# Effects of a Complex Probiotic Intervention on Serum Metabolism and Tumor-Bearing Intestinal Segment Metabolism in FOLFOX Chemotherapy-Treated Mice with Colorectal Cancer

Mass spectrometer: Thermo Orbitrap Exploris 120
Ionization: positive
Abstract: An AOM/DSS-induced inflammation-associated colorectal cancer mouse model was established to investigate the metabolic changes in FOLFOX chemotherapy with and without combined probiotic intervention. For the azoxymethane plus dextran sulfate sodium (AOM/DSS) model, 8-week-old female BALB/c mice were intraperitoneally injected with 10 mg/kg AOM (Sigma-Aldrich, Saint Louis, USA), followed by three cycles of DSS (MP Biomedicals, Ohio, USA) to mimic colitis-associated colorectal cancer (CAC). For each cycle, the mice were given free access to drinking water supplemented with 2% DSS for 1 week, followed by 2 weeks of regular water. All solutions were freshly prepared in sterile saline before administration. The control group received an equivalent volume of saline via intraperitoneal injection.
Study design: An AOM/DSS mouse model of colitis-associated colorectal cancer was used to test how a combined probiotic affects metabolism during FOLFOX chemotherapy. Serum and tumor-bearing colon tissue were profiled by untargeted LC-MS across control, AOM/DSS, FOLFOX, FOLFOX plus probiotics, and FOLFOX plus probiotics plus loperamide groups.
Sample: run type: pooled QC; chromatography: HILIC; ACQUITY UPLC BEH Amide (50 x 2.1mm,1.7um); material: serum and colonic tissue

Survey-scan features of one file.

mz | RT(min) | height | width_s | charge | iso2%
573.555 | 0.68 | 9.3e5 | 3 | 1 | -
258.279 | 0.68 | 7.9e5 | 5 | - | -
1163.361 | 0.68 | 7.0e5 | 3 | - | -
689.559 | 0.68 | 6.4e5 | 6 | 1 | -
78.175 | 0.68 | 5.1e5 | 7 | - | -
150.055 | 0.68 | 2.7e5 | 27 | - | -
200.034 | 0.68 | 2.0e5 | 4 | - | -
91.618 | 0.68 | 1.4e5 | 3 | - | -
212.118 | 0.69 | 1.6e6 | 5 | - | -
836.547 | 0.69 | 1.3e6 | 4 | 1 | -
826.598 | 0.69 | 1.2e6 | 5 | 1 | -
731.610 | 0.69 | 1.1e6 | 9 | - | -
866.624 | 0.69 | 9.3e5 | 5 | 1 | -
838.630 | 0.69 | 7.3e5 | 4 | - | -
848.558 | 0.69 | 6.4e5 | 10 | 1 | -
279.159 | 0.69 | 5.4e5 | 35 | - | -
429.373 | 0.69 | 5.0e5 | 22 | - | -
170.079 | 0.69 | 4.5e5 | 31 | - | -
159.008 | 0.69 | 1.9e5 | 3 | - | -
274.274 | 0.70 | 1.9e6 | 5 | 1 | -
795.570 | 0.70 | 7.6e5 | 8 | - | -
242.284 | 0.70 | 6.6e5 | 4 | - | -
279.083 | 0.70 | 5.9e5 | 4 | - | -
838.559 | 0.70 | 5.6e5 | 3 | - | -
793.555 | 0.70 | 5.2e5 | 7 | - | -
864.573 | 0.70 | 3.5e5 | 3 | - | -
174.074 | 0.70 | 3.2e5 | 20 | - | -
779.572 | 0.70 | 3.2e5 | 6 | - | -
172.040 | 0.70 | 2.3e5 | 3 | - | -
627.534 | 0.70 | 2.0e5 | 11 | - | -
401.262 | 0.70 | 1.9e5 | 9 | - | -
129.102 | 0.70 | 1.5e5 | 29 | - | -
804.608 | 0.71 | 1.1e6 | 8 | - | -
842.625 | 0.71 | 1.0e6 | 5 | - | -
83.060 | 0.71 | 7.8e5 | 43 | - | -
158.060 | 0.71 | 6.9e5 | 27 | - | -
244.263 | 0.71 | 5.9e5 | 5 | - | -
826.561 | 0.71 | 5.2e5 | 19 | - | -
318.300 | 0.71 | 5.1e5 | 7 | - | -
113.071 | 0.71 | 4.5e5 | 6 | - | -
872.558 | 0.71 | 3.7e5 | 7 | - | -
845.532 | 0.71 | 3.4e5 | 9 | 1 | -
870.655 | 0.71 | 3.2e5 | 5 | - | -
135.044 | 0.71 | 2.1e5 | 27 | - | -
802.592 | 0.72 | 2.1e6 | 8 | - | -
86.096 | 0.72 | 1.7e6 | 4 | - | -
125.071 | 0.72 | 1.3e6 | 38 | - | -
99.055 | 0.72 | 5.4e5 | 33 | - | -
902.578 | 0.72 | 4.0e5 | 31 | - | -
252.159 | 0.72 | 3.9e5 | 7 | - | -
829.557 | 0.72 | 3.6e5 | 9 | - | -
252.126 | 0.72 | 3.0e5 | 7 | - | -
200.237 | 0.72 | 3.0e5 | 4 | - | -
796.077 | 0.72 | 2.4e5 | 7 | - | -
818.593 | 0.72 | 2.3e5 | 5 | - | -
338.342 | 0.72 | 2.2e5 | 13 | - | -
174.079 | 0.72 | 2.1e5 | 17 | - | -
423.275 | 0.72 | 2.1e5 | 7 | - | -
242.113 | 0.72 | 2.0e5 | 4 | - | -
171.092 | 0.73 | 7.8e5 | 21 | - | -
180.175 | 0.73 | 5.4e5 | 3 | - | -
758.643 | 0.73 | 5.4e5 | 9 | - | -
246.134 | 0.73 | 5.0e5 | 7 | - | -
81.045 | 0.73 | 4.4e5 | 29 | - | -
614.485 | 0.73 | 3.3e5 | 41 | - | -
685.204 | 0.73 | 2.9e5 | 60 | - | -
205.118 | 0.73 | 2.5e5 | 3 | - | -
465.286 | 0.73 | 2.5e5 | 8 | - | -
188.082 | 0.73 | 2.3e5 | 29 | - | -
411.322 | 0.73 | 2.3e5 | 13 | - | -
288.253 | 0.73 | 2.0e5 | 13 | - | -
130.050 | 0.73 | 1.7e5 | 21 | - | -
186.066 | 0.73 | 1.7e5 | 34 | - | -
199.108 | 0.73 | 1.5e5 | 3 | - | -
283.175 | 0.73 | 1.4e5 | 27 | - | -
169.076 | 0.74 | 3.2e6 | 33 | - | -
108.056 | 0.74 | 2.5e6 | 29 | - | -
226.180 | 0.74 | 2.5e6 | 4 | 1 | -
173.071 | 0.74 | 2.4e6 | 29 | - | -
218.092 | 0.74 | 2.3e6 | 26 | 1 | -
244.191 | 0.74 | 2.3e6 | 3 | 1 | -
175.087 | 0.74 | 1.1e6 | 26 | - | -
75.100 | 0.74 | 8.6e5 | 45 | - | -
99.092 | 0.74 | 7.3e5 | 25 | - | -
272.186 | 0.74 | 6.6e5 | 11 | - | -
300.290 | 0.74 | 6.6e5 | 4 | - | -
122.071 | 0.74 | 6.0e5 | 29 | - | -
130.086 | 0.74 | 5.7e5 | 10 | - | -
266.173 | 0.74 | 5.4e5 | 3 | - | -
172.087 | 0.74 | 5.2e5 | 24 | - | -
198.185 | 0.74 | 4.5e5 | 4 | - | -
84.044 | 0.74 | 4.0e5 | 33 | - | -
72.081 | 0.74 | 4.0e5 | 39 | - | -
110.071 | 0.74 | 3.9e5 | 35 | - | -
140.082 | 0.74 | 3.9e5 | 5 | - | -
286.101 | 0.74 | 2.9e5 | 11 | - | -
191.023 | 0.74 | 2.5e5 | 3 | - | -
517.331 | 0.74 | 2.4e5 | 11 | - | -
712.454 | 0.74 | 2.4e5 | 7 | - | -
219.077 | 0.74 | 2.1e5 | 25 | - | -
